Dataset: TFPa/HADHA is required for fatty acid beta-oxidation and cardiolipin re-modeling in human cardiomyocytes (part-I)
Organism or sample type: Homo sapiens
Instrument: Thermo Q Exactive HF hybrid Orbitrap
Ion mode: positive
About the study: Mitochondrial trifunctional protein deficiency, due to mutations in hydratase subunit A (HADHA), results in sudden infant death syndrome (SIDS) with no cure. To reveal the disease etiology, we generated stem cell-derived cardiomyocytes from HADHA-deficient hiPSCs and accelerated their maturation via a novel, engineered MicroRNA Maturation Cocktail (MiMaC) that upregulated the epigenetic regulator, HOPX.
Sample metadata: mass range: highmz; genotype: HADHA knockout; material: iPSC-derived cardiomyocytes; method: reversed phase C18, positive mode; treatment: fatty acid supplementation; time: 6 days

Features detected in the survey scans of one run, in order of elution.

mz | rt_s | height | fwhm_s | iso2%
1872.3895 | 356 | 8.9e4 | 3 | -
1506.6110 | 356 | 7.7e4 | 5 | 98
1499.9191 | 356 | 6.2e4 | 3 | -
1531.6208 | 357 | 2.1e5 | 3 | 65
1544.6250 | 357 | 1.8e5 | 3 | 69
1929.9074 | 357 | 1.7e5 | 4 | -
1910.8961 | 357 | 1.6e5 | 6 | -
1924.3820 | 357 | 1.5e5 | 4 | -
1520.6187 | 357 | 1.4e5 | 3 | -
1514.3733 | 357 | 1.3e5 | 3 | -
1521.9012 | 357 | 1.2e5 | 4 | -
1538.5948 | 357 | 7.8e4 | 4 | -
1872.8876 | 357 | 7.8e4 | 2 | -
1925.4196 | 357 | 1.9e5 | 2 | -
1931.9123 | 357 | 1.8e5 | 2 | 79
1936.4059 | 357 | 1.4e5 | 3 | -
1932.4050 | 357 | 1.3e5 | 3 | -
1627.2435 | 357 | 1.2e5 | 3 | -
1557.6332 | 357 | 1.1e5 | 4 | -
1946.3988 | 357 | 1.0e5 | 2 | -
1554.6297 | 357 | 1.0e5 | 3 | -
1546.1631 | 358 | 3.3e5 | 3 | -
1570.1236 | 358 | 3.2e5 | 5 | -
1942.4195 | 358 | 1.4e5 | 2 | -
1579.1204 | 358 | 1.4e5 | 3 | -
1935.9269 | 358 | 1.4e5 | 5 | 89
1524.6296 | 358 | 1.2e5 | 2 | -
1562.6590 | 358 | 1.1e5 | 6 | -
1939.9033 | 358 | 1.1e5 | 2 | 108
1570.6449 | 358 | 9.5e4 | 3 | -
1620.1501 | 358 | 8.3e4 | 4 | -
1950.4161 | 358 | 7.9e4 | 3 | -
1496.8848 | 358 | 5.1e4 | 2 | -
1512.6184 | 358 | 4.4e4 | 2 | -
1588.1608 | 358 | 4.0e5 | 4 | -
1938.4146 | 358 | 1.6e5 | 4 | -
1487.1027 | 358 | 1.3e5 | 5 | -
1939.9336 | 358 | 1.3e5 | 3 | -
1584.1188 | 358 | 1.2e5 | 2 | -
1943.9408 | 358 | 1.2e5 | 5 | -
1960.4349 | 358 | 1.1e5 | 2 | -
1537.6427 | 358 | 1.1e5 | 3 | -
1953.4259 | 358 | 1.0e5 | 3 | -
1539.6519 | 358 | 8.8e4 | 5 | -
1550.4382 | 358 | 5.6e4 | 2 | -
1535.1076 | 359 | 2.8e5 | 3 | -
1947.9468 | 359 | 1.3e5 | 2 | -
1948.4532 | 359 | 9.7e4 | 4 | -
1968.9126 | 359 | 7.8e4 | 2 | -
1576.6338 | 359 | 6.7e4 | 2 | -
1582.6401 | 359 | 6.5e4 | 2 | -
1602.1262 | 359 | 1.6e5 | 3 | 69
1610.1328 | 359 | 1.6e5 | 3 | -
1583.6585 | 359 | 1.2e5 | 2 | -
1934.9469 | 359 | 9.1e4 | 4 | -
1970.9437 | 359 | 9.0e4 | 2 | -
1955.9322 | 359 | 8.8e4 | 4 | -
1553.6639 | 359 | 7.7e4 | 2 | -
1929.9431 | 359 | 7.1e4 | 2 | -
1227.3576 | 359 | 5.8e4 | 3 | -
1567.6808 | 359 | 1.5e5 | 4 | -
1942.9473 | 360 | 9.2e4 | 4 | -
1556.1828 | 360 | 2.0e5 | 5 | -
1595.2384 | 360 | 1.9e5 | 4 | 86
1585.6863 | 360 | 1.9e5 | 3 | -
1966.9689 | 360 | 1.7e5 | 4 | -
1614.6958 | 360 | 1.6e5 | 4 | 58
1574.6866 | 360 | 1.5e5 | 3 | -
1949.9722 | 360 | 1.3e5 | 3 | -
1960.9779 | 360 | 1.3e5 | 2 | -
1586.7154 | 360 | 1.2e5 | 2 | -
1556.6746 | 360 | 1.1e5 | 3 | -
1932.9460 | 360 | 1.1e5 | 3 | -
1202.9200 | 360 | 1.0e5 | 4 | -
1245.4110 | 360 | 1.0e5 | 2 | -
1597.7332 | 360 | 9.9e4 | 3 | -
1644.1542 | 360 | 7.9e4 | 4 | -
1534.2147 | 360 | 7.6e4 | 4 | -
1232.8970 | 360 | 6.6e4 | 3 | -
1937.9614 | 360 | 6.5e4 | 2 | -
1634.6624 | 360 | 5.6e4 | 3 | -
1226.3554 | 360 | 5.1e4 | 3 | -
1540.6582 | 360 | 4.3e4 | 2 | -
1215.9305 | 361 | 2.5e5 | 3 | -
1944.9600 | 361 | 1.2e5 | 3 | -
1578.6856 | 361 | 1.0e5 | 5 | -
1566.6685 | 361 | 9.6e4 | 4 | -
1981.0081 | 361 | 9.4e4 | 2 | -
1605.1486 | 361 | 8.7e4 | 2 | -
1552.6567 | 361 | 8.1e4 | 5 | -
1959.4721 | 361 | 7.6e4 | 3 | -
1230.3740 | 361 | 6.3e4 | 3 | -
1210.3807 | 361 | 5.4e4 | 4 | -
1568.6843 | 361 | 4.2e5 | 2 | -
1579.6775 | 361 | 2.8e5 | 4 | 103
1576.4629 | 361 | 2.6e5 | 4 | 44
1548.1850 | 361 | 2.5e5 | 4 | -
1993.0170 | 361 | 2.4e5 | 2 | -
1627.6929 | 361 | 2.3e5 | 3 | 69
1591.7010 | 361 | 2.1e5 | 3 | -
1610.7417 | 361 | 2.0e5 | 2 | -
1963.9828 | 361 | 2.0e5 | 4 | -
1956.9608 | 361 | 1.7e5 | 6 | -
1984.9903 | 361 | 1.7e5 | 3 | -
1972.9706 | 361 | 1.6e5 | 4 | -
1574.1454 | 361 | 1.4e5 | 3 | -
1621.6602 | 361 | 1.3e5 | 4 | -
1650.1593 | 361 | 1.2e5 | 3 | 93
1951.9815 | 361 | 1.2e5 | 2 | -
1968.4724 | 361 | 1.2e5 | 4 | -
1972.4957 | 361 | 1.2e5 | 2 | -
1955.4634 | 361 | 1.2e5 | 6 | -
1945.4579 | 361 | 1.1e5 | 4 | -
1981.9816 | 361 | 1.1e5 | 2 | -
1618.6642 | 361 | 1.1e5 | 5 | -
1558.6930 | 361 | 1.1e5 | 2 | -
1538.6513 | 361 | 1.1e5 | 5 | -
1209.8899 | 361 | 1.1e5 | 4 | -
1208.3951 | 361 | 1.0e5 | 4 | -
1251.8249 | 361 | 9.8e4 | 4 | -
1522.2032 | 361 | 9.7e4 | 3 | -
1220.3779 | 361 | 9.0e4 | 5 | -
1620.1756 | 361 | 8.7e4 | 5 | -
1935.9563 | 361 | 7.8e4 | 3 | -
1675.1455 | 361 | 7.7e4 | 2 | 92
1950.4902 | 361 | 7.7e4 | 2 | -
1635.1305 | 361 | 7.4e4 | 4 | -
1667.1926 | 361 | 7.3e4 | 2 | -
1201.3935 | 361 | 7.0e4 | 2 | -
1263.8624 | 361 | 6.4e4 | 2 | -
1214.3506 | 361 | 6.2e4 | 3 | -
1947.9562 | 361 | 6.1e4 | 3 | -
1665.1591 | 361 | 5.9e4 | 2 | -
1638.6953 | 361 | 5.9e4 | 2 | -
1655.6486 | 361 | 5.8e4 | 3 | -
1652.6666 | 361 | 4.6e4 | 3 | -
1628.1631 | 362 | 4.2e5 | 5 | 75
1993.5134 | 362 | 2.1e5 | 2 | -
1656.1694 | 362 | 2.1e5 | 4 | -
1233.3882 | 362 | 2.0e5 | 3 | -
1576.9851 | 362 | 1.8e5 | 4 | -
1962.4822 | 362 | 1.6e5 | 3 | 91
1595.6785 | 362 | 1.4e5 | 3 | -
1576.6746 | 362 | 1.2e5 | 2 | -
1238.3646 | 362 | 1.2e5 | 3 | -
1654.1848 | 362 | 1.2e5 | 4 | -
1246.9028 | 362 | 1.1e5 | 3 | -
1624.6920 | 362 | 1.0e5 | 3 | -
1640.2030 | 362 | 1.0e5 | 3 | -
1683.1924 | 362 | 9.5e4 | 2 | -
1262.3619 | 362 | 6.9e4 | 2 | -
1635.6555 | 362 | 6.4e4 | 3 | -
1217.4176 | 362 | 2.3e5 | 2 | -
1631.1833 | 362 | 1.7e5 | 6 | -
1622.1411 | 362 | 7.5e4 | 7 | -
1240.3595 | 362 | 6.5e4 | 4 | -
1250.8864 | 362 | 4.1e4 | 3 | -
1591.1840 | 362 | 3.5e5 | 4 | -
1602.7007 | 362 | 3.3e5 | 4 | 57
1616.1881 | 362 | 2.3e5 | 3 | 51
1613.6958 | 362 | 2.0e5 | 3 | -
1985.9843 | 362 | 1.8e5 | 5 | 105
1995.4758 | 362 | 1.8e5 | 2 | -
1601.7027 | 362 | 1.7e5 | 3 | -
1994.9875 | 362 | 1.6e5 | 2 | 89
1971.9711 | 362 | 1.6e5 | 3 | -
1988.4926 | 362 | 1.6e5 | 3 | -
1982.9884 | 362 | 1.5e5 | 3 | -
1968.9604 | 362 | 1.5e5 | 3 | -
1977.4950 | 362 | 1.5e5 | 2 | -
1573.6647 | 362 | 1.5e5 | 5 | -
1605.6701 | 362 | 1.5e5 | 4 | 83
1980.4718 | 362 | 1.4e5 | 4 | -
1559.6621 | 362 | 1.2e5 | 3 | -
1991.9852 | 362 | 1.2e5 | 2 | -
1208.8974 | 362 | 1.2e5 | 5 | -
1617.6714 | 362 | 1.2e5 | 5 | -
1622.1555 | 362 | 1.1e5 | 4 | -
1219.8777 | 362 | 1.1e5 | 4 | -
1239.8616 | 362 | 9.9e4 | 4 | -
1944.9382 | 362 | 9.6e4 | 2 | -
1351.0737 | 362 | 7.3e4 | 3 | -
1633.6677 | 362 | 6.8e4 | 4 | -
1232.3754 | 362 | 6.7e4 | 2 | -
1589.6953 | 363 | 3.2e5 | 3 | -
1608.6472 | 363 | 1.2e5 | 5 | -
1637.1479 | 363 | 1.2e5 | 7 | -
1619.6463 | 363 | 9.0e4 | 5 | -
1591.6610 | 363 | 1.8e5 | 2 | -
1554.1723 | 363 | 1.7e5 | 2 | -
1952.9410 | 363 | 1.1e5 | 6 | -
1206.8663 | 363 | 8.8e4 | 2 | -
1630.6433 | 363 | 8.4e4 | 2 | -
1577.6202 | 363 | 7.6e4 | 10 | -
1639.1599 | 363 | 7.6e4 | 5 | -
1283.8557 | 363 | 7.4e4 | 4 | -
1640.1836 | 363 | 6.5e4 | 2 | -
1681.1030 | 363 | 4.6e4 | 3 | -
1644.1249 | 363 | 4.6e4 | 4 | -
1644.6311 | 363 | 4.2e4 | 2 | -
1615.1639 | 364 | 4.1e5 | 4 | 43
1522.1152 | 364 | 4.1e5 | 4 | -
1628.2543 | 364 | 2.7e5 | 3 | 36
1593.6693 | 364 | 2.6e5 | 2 | -
1596.1348 | 364 | 2.5e5 | 4 | -
1520.0982 | 364 | 2.3e5 | 5 | -
1571.1355 | 364 | 2.3e5 | 2 | -
1528.1650 | 364 | 2.1e5 | 5 | -
1973.9217 | 364 | 2.1e5 | 4 | -
1595.1510 | 364 | 2.1e5 | 4 | -
1957.4455 | 364 | 2.0e5 | 3 | 72
1978.4424 | 364 | 1.8e5 | 3 | -
1582.6337 | 364 | 1.8e5 | 3 | -
1990.4319 | 364 | 1.7e5 | 3 | -
1596.6455 | 364 | 1.6e5 | 4 | -
1989.4563 | 364 | 1.6e5 | 5 | -
1597.6590 | 364 | 1.5e5 | 3 | -
1964.9305 | 364 | 1.4e5 | 3 | -
1563.6534 | 364 | 1.3e5 | 8 | -
1992.4233 | 364 | 1.3e5 | 3 | -
1954.9548 | 364 | 1.2e5 | 7 | -
1652.2575 | 364 | 1.0e5 | 3 | -
1504.1657 | 364 | 7.6e4 | 4 | -
1623.6421 | 364 | 7.4e4 | 6 | -
1352.0775 | 364 | 6.5e4 | 3 | -
1210.8577 | 364 | 5.8e4 | 2 | -
1203.8602 | 364 | 4.0e4 | 3 | -
1981.4295 | 364 | 1.9e5 | 3 | 85
1980.9312 | 364 | 1.7e5 | 3 | -
1968.9258 | 365 | 2.0e5 | 5 | -
1555.6230 | 365 | 6.6e4 | 4 | -
1960.4160 | 365 | 3.0e5 | 4 | 61
1532.1669 | 365 | 2.6e5 | 4 | -
1970.9242 | 365 | 2.5e5 | 3 | 86
1956.9180 | 365 | 2.3e5 | 3 | 108
1971.4084 | 365 | 2.3e5 | 3 | 78
1967.4183 | 365 | 2.3e5 | 3 | -
1982.4137 | 365 | 2.1e5 | 2 | 68
1576.1254 | 365 | 2.1e5 | 2 | -
1956.4233 | 365 | 2.0e5 | 4 | -
1586.6114 | 365 | 1.9e5 | 2 | -
1595.6417 | 365 | 1.8e5 | 4 | -
1974.9160 | 365 | 1.7e5 | 2 | -
1510.1172 | 365 | 1.5e5 | 3 | -
1992.9195 | 365 | 1.5e5 | 3 | -
1964.4075 | 365 | 1.5e5 | 3 | -
1994.4044 | 365 | 1.4e5 | 2 | 61
1976.4332 | 365 | 1.4e5 | 3 | -
1995.9064 | 365 | 1.3e5 | 2 | -
1986.4138 | 365 | 1.2e5 | 2 | -
1598.6151 | 365 | 1.1e5 | 4 | 87
1564.6470 | 365 | 1.0e5 | 9 | -
1588.6252 | 365 | 1.0e5 | 4 | -
1635.2129 | 365 | 9.8e4 | 3 | -
1613.2722 | 365 | 7.9e4 | 3 | -
1578.6245 | 365 | 7.3e4 | 3 | -
1305.8385 | 365 | 6.3e4 | 4 | -
1495.0857 | 365 | 4.8e4 | 6 | -
1547.6194 | 365 | 3.9e4 | 3 | -
1621.6193 | 365 | 3.8e4 | 3 | -
1610.1122 | 366 | 3.6e5 | 4 | 75
1947.4014 | 366 | 2.2e5 | 3 | -
1562.6170 | 366 | 2.1e5 | 3 | -
1486.1240 | 366 | 2.1e5 | 3 | -
1573.6103 | 366 | 2.0e5 | 3 | 89
1530.1532 | 366 | 2.0e5 | 5 | -
1946.9008 | 366 | 1.9e5 | 3 | -
1574.1129 | 366 | 1.9e5 | 3 | -
1578.0840 | 366 | 1.5e5 | 2 | -
1632.0881 | 366 | 1.4e5 | 5 | 64
1554.1315 | 366 | 1.4e5 | 2 | -
1545.1169 | 366 | 1.3e5 | 2 | -
1945.4175 | 366 | 1.2e5 | 4 | -
1427.1059 | 366 | 1.2e5 | 3 | 38
1922.3887 | 366 | 9.0e4 | 3 | 85
1204.7768 | 366 | 8.2e4 | 4 | 44
1565.6190 | 366 | 8.0e4 | 3 | -
1540.3593 | 366 | 7.8e4 | 2 | -
1928.9063 | 366 | 7.6e4 | 4 | -
1601.0547 | 366 | 5.7e4 | 2 | -
1557.6235 | 366 | 5.7e4 | 3 | -
1627.0837 | 366 | 5.2e4 | 3 | -
1489.1294 | 366 | 5.2e4 | 4 | -
1612.6230 | 366 | 4.1e4 | 3 | -
1682.0532 | 366 | 3.6e4 | 5 | -
1546.1167 | 366 | 3.7e5 | 3 | 61
1606.0759 | 366 | 3.1e5 | 3 | 52
1209.7319 | 366 | 2.4e5 | 6 | 30
1598.1216 | 366 | 1.2e5 | 2 | -
1518.1599 | 366 | 1.2e5 | 3 | -
1472.1045 | 366 | 1.1e5 | 5 | -
1975.8954 | 366 | 1.1e5 | 1 | -
1559.5965 | 366 | 8.7e4 | 4 | -
1568.6323 | 366 | 8.5e4 | 3 | -
1590.6164 | 366 | 8.1e4 | 2 | -
1605.0840 | 366 | 7.5e4 | 1 | -
1570.6058 | 366 | 7.5e4 | 3 | -
1395.8693 | 366 | 6.8e4 | 3 | -
1553.6019 | 366 | 6.5e4 | 3 | -
1918.3847 | 366 | 4.3e4 | 3 | -
1539.1280 | 367 | 2.2e5 | 4 | -
1548.6005 | 367 | 1.0e5 | 2 | -
1537.6093 | 367 | 7.5e4 | 3 | 52
1550.6196 | 367 | 6.7e4 | 4 | -
1930.8796 | 367 | 6.1e4 | 2 | -
1911.3964 | 367 | 5.8e4 | 3 | 69
1915.8995 | 367 | 5.5e4 | 4 | -
1529.6088 | 367 | 3.6e4 | 4 | -
1537.0939 | 367 | 1.4e5 | 2 | -
1920.8826 | 367 | 5.9e4 | 2 | -
1600.0498 | 367 | 5.6e4 | 2 | -
1954.3851 | 367 | 5.6e4 | 2 | -
1992.3780 | 367 | 5.0e4 | 2 | -
1907.8795 | 367 | 4.5e4 | 3 | -
1899.8854 | 367 | 4.5e4 | 3 | -
1977.8754 | 367 | 4.5e4 | 2 | -
1897.3784 | 367 | 3.8e4 | 2 | -
1453.1222 | 367 | 7.8e4 | 3 | 54
1919.3778 | 367 | 6.4e4 | 2 | 96
1549.6035 | 367 | 5.6e4 | 3 | -
1528.0617 | 367 | 5.5e4 | 2 | -
1956.3861 | 367 | 5.3e4 | 1 | -
1523.5904 | 367 | 4.9e4 | 2 | -
1940.8749 | 367 | 4.8e4 | 1 | -
1437.1150 | 367 | 4.8e4 | 2 | -
1973.3930 | 367 | 4.7e4 | 1 | -
1512.5959 | 367 | 3.6e4 | 3 | -
1534.0797 | 368 | 3.6e5 | 3 | -
1556.0619 | 368 | 2.0e5 | 3 | -
1561.1001 | 368 | 1.3e5 | 4 | -
1256.0045 | 368 | 7.9e4 | 3 | 43
1582.0733 | 368 | 7.8e4 | 4 | -
1448.1060 | 368 | 7.8e4 | 6 | 59
1569.0959 | 368 | 7.0e4 | 2 | -
1534.5863 | 368 | 4.1e4 | 2 | -
1546.6180 | 368 | 3.7e4 | 5 | -
1550.0461 | 368 | 3.7e4 | 2 | -
1906.3809 | 368 | 3.7e4 | 4 | -
1485.0676 | 368 | 1.7e5 | 3 | -
1470.0892 | 368 | 4.8e4 | 3 | -
1578.1481 | 368 | 6.6e4 | 3 | -
1506.0444 | 368 | 1.5e5 | 3 | 44
1543.0752 | 368 | 4.4e4 | 2 | -
1486.0651 | 369 | 8.0e4 | 2 | -
1462.0835 | 369 | 3.3e5 | 3 | -
1484.0640 | 369 | 1.9e5 | 2 | -
1402.1593 | 369 | 1.1e5 | 4 | -
1443.1150 | 369 | 6.5e4 | 3 | -
1579.1475 | 369 | 6.5e4 | 3 | -
1587.1370 | 369 | 6.0e4 | 4 | -
1377.1466 | 369 | 1.2e5 | 4 | 15
1308.0834 | 369 | 7.9e4 | 2 | -
1231.7118 | 369 | 5.8e4 | 4 | -
1608.1075 | 369 | 5.3e4 | 1 | -
1386.1629 | 369 | 4.3e4 | 3 | -
1282.0212 | 369 | 3.8e4 | 3 | -
1908.2971 | 369 | 3.7e4 | 3 | -
1542.0722 | 370 | 5.4e4 | 2 | -
1533.0596 | 370 | 9.3e4 | 2 | -
1540.0620 | 370 | 6.2e4 | 1 | -
1496.1040 | 370 | 2.2e5 | 3 | -
1510.0713 | 370 | 1.6e5 | 2 | -
1417.8069 | 370 | 1.6e5 | 3 | 71
1376.1408 | 370 | 1.4e5 | 4 | -
1391.7900 | 370 | 4.2e4 | 3 | 73
1488.0985 | 370 | 3.5e5 | 3 | -
1375.8216 | 370 | 2.9e5 | 4 | 41
1564.1605 | 370 | 1.7e5 | 5 | -
1257.0695 | 370 | 1.1e5 | 3 | -
1566.1856 | 370 | 7.2e4 | 5 | -
1259.0788 | 370 | 4.7e4 | 2 | -
1404.1666 | 370 | 4.6e4 | 3 | -
1558.0701 | 371 | 2.2e5 | 6 | 84
1344.1654 | 371 | 2.1e5 | 3 | 55
1568.0918 | 371 | 1.2e5 | 3 | -
1582.1801 | 371 | 1.0e5 | 3 | 52
1361.0460 | 371 | 8.9e4 | 6 | -
1360.7012 | 371 | 7.9e4 | 3 | -
1950.8994 | 371 | 7.1e4 | 2 | -
1360.0989 | 371 | 5.5e4 | 3 | -
1428.1731 | 371 | 4.4e4 | 2 | -
1517.6072 | 371 | 3.9e4 | 4 | -
1505.6082 | 371 | 5.0e4 | 4 | -
1370.1760 | 371 | 4.0e4 | 2 | -
1568.1999 | 372 | 3.4e5 | 4 | 66
1560.1945 | 372 | 2.9e5 | 4 | 46
1334.0847 | 372 | 2.8e5 | 3 | 30
1319.8583 | 372 | 2.3e5 | 4 | 35
1533.6107 | 372 | 2.3e5 | 4 | -
1914.3941 | 372 | 2.2e5 | 4 | -
1529.6085 | 372 | 2.2e5 | 4 | 73
1918.3935 | 372 | 2.1e5 | 4 | -
1905.8983 | 372 | 2.1e5 | 4 | -
1590.1721 | 372 | 2.0e5 | 4 | 48
1586.2105 | 372 | 1.9e5 | 3 | 46
1312.1111 | 372 | 1.9e5 | 3 | 43
1594.2201 | 372 | 1.9e5 | 4 | 40
1550.1861 | 372 | 1.7e5 | 2 | -
1922.3912 | 372 | 1.7e5 | 4 | -
1342.0984 | 372 | 1.7e5 | 3 | -
